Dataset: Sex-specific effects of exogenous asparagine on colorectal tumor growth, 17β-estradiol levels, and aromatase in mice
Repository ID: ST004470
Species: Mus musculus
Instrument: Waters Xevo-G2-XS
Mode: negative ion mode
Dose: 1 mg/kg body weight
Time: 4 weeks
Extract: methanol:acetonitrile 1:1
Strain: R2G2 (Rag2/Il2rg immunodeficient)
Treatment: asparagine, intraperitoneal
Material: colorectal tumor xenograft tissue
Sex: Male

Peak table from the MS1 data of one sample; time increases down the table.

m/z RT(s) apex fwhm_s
627.497 46 1.2e5 2
221.154 46 1.2e5 1
435.252 46 1.2e5 1
747.793 46 1.1e5 1
717.469 46 7.3e4 3
269.210 46 6.6e4 3
465.297 46 4.9e4 2
485.267 46 4.0e4 1
220.145 46 3.2e4 1
325.272 46 2.2e4 2
267.195 46 1.7e4 1
342.245 46 1.7e4 1
509.264 46 1.5e4 1
407.258 46 1.3e4 2
691.451 46 1.3e4 2
311.221 46 1.3e4 1
192.113 46 8.7e3 2
143.106 46 8.5e3 2
497.165 46 7.7e3 1
447.134 46 1.5e5 1
241.179 46 8.5e4 1
129.053 46 6.3e4 2
513.273 46 5.7e4 1
187.132 46 3.2e4 2
752.516 46 2.1e4 3
357.154 46 1.8e4 1
449.303 46 7.7e3 2
285.096 46 1.5e4 1
213.147 47 4.6e4 1
698.552 47 1.2e4 1
725.491 47 1.0e4 4
742.534 47 9.0e3 4
215.163 47 2.5e4 2
279.403 47 8.3e3 2
284.267 47 1.1e4 6
201.111 49 1.0e4 20
158.059 51 7.4e3 48
119.975 53 2.0e4 42
194.011 63 2.6e4 16
627.497 65 1.4e4 17
762.530 67 7.4e3 16
736.516 68 2.2e4 17
125.034 72 1.3e4 15
289.166 72 3.0e5 5
241.179 75 7.2e3 20
124.006 78 1.4e4 10
333.255 79 2.2e4 18
111.019 80 5.0e4 13
253.143 82 7.1e3 14
175.070 82 2.7e4 10
747.515 85 6.4e4 20
745.499 85 1.5e4 19
214.069 85 1.0e4 50
213.076 86 2.5e4 107
172.990 87 1.1e4 19
212.075 89 2.6e5 50
255.232 89 1.8e4 10
248.971 94 1.0e4 116
215.163 96 7.1e3 37
134.046 97 5.0e4 12
241.081 97 4.8e4 12
245.103 97 2.0e4 5
356.102 97 7.7e3 17
377.133 97 7.7e3 10
296.081 98 3.3e4 16
122.974 99 2.3e4 54
255.232 99 3.5e4 20
432.133 100 1.1e4 11
342.086 100 2.9e4 14
196.010 100 2.4e4 21
135.043 101 7.7e4 11
187.132 101 1.4e4 14
211.095 102 1.3e4 12
227.064 108 9.3e3 9
242.175 110 2.7e4 10
121.027 112 9.8e3 25
255.229 113 1.9e4 3
145.086 113 7.4e3 22
788.521 113 8.8e3 13
810.560 114 8.9e3 22
851.560 114 1.2e4 15
864.573 115 1.1e4 16
868.598 115 1.0e4 19
173.117 116 1.1e4 9
960.594 120 9.9e3 11
964.624 120 1.1e4 12
962.611 121 1.2e4 11
938.610 122 1.7e4 11
936.595 123 1.9e4 10
180.036 123 1.1e4 11
157.050 123 3.4e4 10
255.232 123 1.6e4 20
792.548 123 1.3e4 14
179.034 124 1.2e5 10
845.578 124 1.0e4 4
939.614 124 7.8e3 12
177.094 125 8.9e3 10
248.077 125 9.0e3 17
910.579 126 7.6e3 9
846.589 129 1.5e4 18
